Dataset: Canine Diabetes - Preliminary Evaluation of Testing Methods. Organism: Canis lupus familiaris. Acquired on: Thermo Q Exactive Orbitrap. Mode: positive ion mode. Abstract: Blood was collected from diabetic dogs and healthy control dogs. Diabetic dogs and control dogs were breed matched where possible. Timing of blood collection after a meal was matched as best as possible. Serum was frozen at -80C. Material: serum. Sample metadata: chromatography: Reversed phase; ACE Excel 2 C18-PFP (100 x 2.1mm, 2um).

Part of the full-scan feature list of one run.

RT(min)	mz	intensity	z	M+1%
2.48	232.0264	4.4e5	-	-
2.48	137.1181	3.9e5	-	-
2.48	73.0281	3.2e5	-	-
2.49	91.1131	9.5e5	-	-
2.49	213.0363	3.1e5	-	-
2.49	87.0934	2.5e5	-	-
2.49	285.1780	2.0e5	-	-
2.49	160.1030	1.9e5	-	-
2.50	176.0910	2.0e5	-	-
2.51	273.0936	2.8e5	-	-
2.51	234.0645	2.2e5	-	-
2.52	83.0603	7.6e5	-	-
2.52	79.5195	2.0e5	-	-
2.54	188.0540	9.0e5	-	-
2.54	135.9453	2.5e5	-	-
2.54	126.9896	2.2e5	-	-
2.55	204.0278	9.1e4	-	-
2.55	107.9504	8.3e4	-	-
2.56	110.0087	1.8e5	-	-
2.56	160.9720	1.2e5	-	-
2.56	143.1064	1.0e5	-	-
2.56	140.9956	8.9e4	-	-
2.58	127.0389	5.7e5	-	-
2.58	85.0284	3.6e5	-	-
2.58	140.9615	1.2e5	-	-
2.58	180.0863	1.2e5	-	-
2.59	184.1076	3.8e5	-	-
2.59	146.9372	1.4e5	-	-
2.59	82.0263	1.2e5	-	-
2.59	114.0663	1.1e5	-	-
2.59	198.0970	9.5e4	-	-
2.59	115.0284	9.4e4	-	-
2.60	129.0908	1.0e5	-	-
2.60	86.0601	9.8e4	-	-
2.62	157.0969	7.4e5	1	8
2.62	130.0863	6.1e5	1	6
2.62	111.0916	1.6e5	-	-
2.69	131.9296	7.8e4	-	-
2.70	203.0075	2.6e5	-	-
2.70	226.0833	2.4e5	-	-
2.70	181.0256	1.0e5	-	-
2.70	198.0521	9.1e4	-	-
2.70	104.5233	7.9e4	-	-
2.71	104.0341	8.6e4	-	-
2.74	151.0344	7.8e4	-	-
2.77	120.0767	1.1e5	-	-
2.77	149.9402	1.0e5	-	-
2.78	113.0345	4.2e5	-	-
2.78	245.0762	1.5e5	-	-
2.80	128.1068	9.2e5	1	8
2.80	171.5338	1.1e5	-	-
2.81	142.9615	1.0e5	-	-
2.84	169.0604	1.2e5	-	-
2.87	121.0396	5.7e5	1	6
2.87	280.0898	1.9e5	-	-
2.87	190.1071	1.1e5	-	-
2.88	164.0538	1.5e5	-	-
2.88	161.0319	8.9e4	-	-
2.90	202.1070	6.0e5	1	10
2.90	251.0745	4.2e5	1	9
2.90	229.0927	2.1e5	-	-
2.92	142.9618	1.1e5	-	-
2.94	191.1021	7.8e4	-	-
2.96	160.1329	8.1e5	1	8
2.96	130.5257	1.6e5	-	-
2.96	185.0416	1.1e5	-	-
2.96	81.0142	9.4e4	-	-
2.98	276.1435	1.6e5	1	12
2.98	158.1537	1.4e5	-	-
2.99	302.1452	9.5e4	-	-
3.02	151.0391	5.3e5	1	9
3.04	116.1069	8.4e5	1	7
3.04	164.9479	2.2e5	-	-
3.05	210.1096	1.3e5	-	-
3.06	130.0861	3.4e5	1	6
3.09	145.0604	7.9e4	-	-
3.13	156.0653	1.2e5	-	-
3.13	142.9616	1.1e5	-	-
3.16	125.0598	8.9e4	-	-
3.18	131.0701	2.1e5	-	-
3.18	181.0353	1.2e5	-	-
3.19	113.0596	6.3e5	1	5
3.19	153.0519	6.2e5	1	7
3.19	154.0835	1.1e5	-	-
3.19	114.5308	8.5e4	-	-
3.23	142.9618	1.0e5	-	-
3.26	157.9736	2.2e5	-	-
3.32	163.9647	8.6e4	-	-
3.33	162.0071	2.0e5	-	-
3.34	190.0021	1.0e5	-	-
3.34	145.9541	7.8e4	-	-
3.36	121.0647	1.1e5	-	-
3.36	171.0626	8.7e4	-	-
3.36	108.5362	8.7e4	-	-
3.37	266.0328	5.8e5	1	11
3.37	171.0746	5.6e5	-	-
3.37	220.0366	3.5e5	-	-
3.37	363.1539	3.2e5	1	24
3.37	210.0829	3.1e5	-	-
3.37	282.0049	1.5e5	-	-
3.37	226.0451	1.4e5	-	-
3.37	385.1356	1.3e5	-	-
3.37	187.0968	9.8e4	-	-
3.37	120.0560	8.6e4	-	-
3.38	83.0604	8.0e5	1	6
3.38	119.0490	5.7e5	1	6
3.38	147.0438	5.7e5	1	10
3.38	142.0955	3.1e5	-	-
3.38	107.0486	2.9e5	-	-
3.38	111.0440	1.2e5	-	-
3.38	137.9868	1.0e5	-	-
3.38	91.0537	1.0e5	-	-
3.38	77.0383	8.5e4	-	-
3.38	401.1004	7.9e4	-	-
3.39	111.0391	1.8e5	-	-
3.40	88.5248	1.4e5	-	-
3.40	86.9927	1.1e5	-	-
3.40	100.9315	9.7e4	-	-
3.40	218.1376	8.7e4	-	-
3.40	116.9473	8.5e4	-	-
3.40	168.0628	7.8e4	-	-
3.42	142.9616	1.3e5	-	-
3.43	118.0497	1.3e5	-	-
3.43	146.1174	9.1e4	-	-
3.45	146.0810	1.5e5	-	-
3.46	138.9858	7.7e4	-	-
3.50	142.9610	9.5e4	-	-
3.50	153.0518	8.9e4	-	-
3.52	156.0419	1.6e5	-	-
3.55	148.0965	1.3e5	-	-
3.56	181.0525	2.7e5	-	-
3.57	151.0422	8.6e4	-	-
3.62	142.9618	1.0e5	-	-
3.63	186.1121	2.3e5	1	10
3.64	282.1190	5.5e5	1	12
3.66	122.5282	1.2e5	-	-
3.67	105.0032	2.6e5	-	-
3.67	147.0648	1.8e5	-	-
3.67	169.0468	1.8e5	-	-
3.67	104.1069	1.2e5	-	-
3.67	103.5204	8.9e4	-	-
3.67	164.0915	8.5e4	-	-
3.70	93.0154	9.9e4	-	-
3.74	142.9616	9.7e4	-	-
3.78	226.1156	1.2e5	-	-
3.80	144.0653	4.1e5	1	6
3.81	221.0916	4.4e5	1	13
3.81	210.0732	1.1e5	-	-
3.81	203.0811	9.9e4	-	-
3.86	153.9556	1.1e5	-	-
3.90	192.1591	8.0e4	-	-
3.91	142.9619	1.1e5	-	-
3.95	163.0029	9.7e4	-	-
4.01	120.0387	8.2e4	-	-
4.03	119.0703	1.1e5	-	-
4.04	101.0597	6.3e5	1	6
4.04	176.0737	2.1e5	-	-
4.05	141.0520	5.5e5	1	6
4.05	148.0966	2.9e5	-	-
4.05	203.0223	1.5e5	-	-
4.05	139.0865	1.3e5	-	-
4.05	218.9945	1.3e5	-	-
4.05	136.0967	8.6e4	-	-
4.12	144.9999	8.4e4	-	-
4.17	126.0661	1.8e5	-	-
4.17	242.1129	9.3e4	-	-
4.20	262.0374	1.3e5	1	12
4.20	212.0889	8.1e4	-	-
4.20	116.5282	7.9e4	-	-
4.21	172.0965	4.8e5	1	9
4.21	190.1070	2.1e5	-	-
4.21	139.0361	1.2e5	-	-
4.21	135.0439	8.3e4	-	-
4.27	151.0962	5.9e5	1	8
4.27	168.1227	2.0e5	-	-
4.27	196.1540	1.5e5	-	-
4.29	129.9789	1.2e5	-	-
4.41	105.0032	3.0e5	-	-
4.41	203.1386	1.6e5	-	-
4.48	121.0719	1.7e5	-	-
4.49	97.0076	1.8e5	-	-
4.55	83.0216	4.3e5	-	-
4.56	116.9661	5.2e5	-	-
4.56	126.0271	8.4e4	-	-
4.58	152.9972	2.2e5	-	-
4.59	142.9616	9.8e4	1	18
4.66	173.0431	2.3e5	-	-
4.68	151.0612	3.1e5	1	8
4.68	134.9577	8.8e4	-	-
4.68	130.0165	7.7e4	-	-
4.69	200.9720	1.4e5	-	-
4.70	186.9806	2.0e5	-	-
4.72	226.1044	9.2e5	1	10
4.72	83.0604	6.6e5	-	-
4.72	106.9919	2.5e5	-	-
4.72	176.9803	1.3e5	-	-
4.72	138.9913	9.0e4	-	-
4.72	108.5364	9.0e4	-	-
4.72	167.0314	8.6e4	-	-
4.73	85.0281	4.7e5	-	-
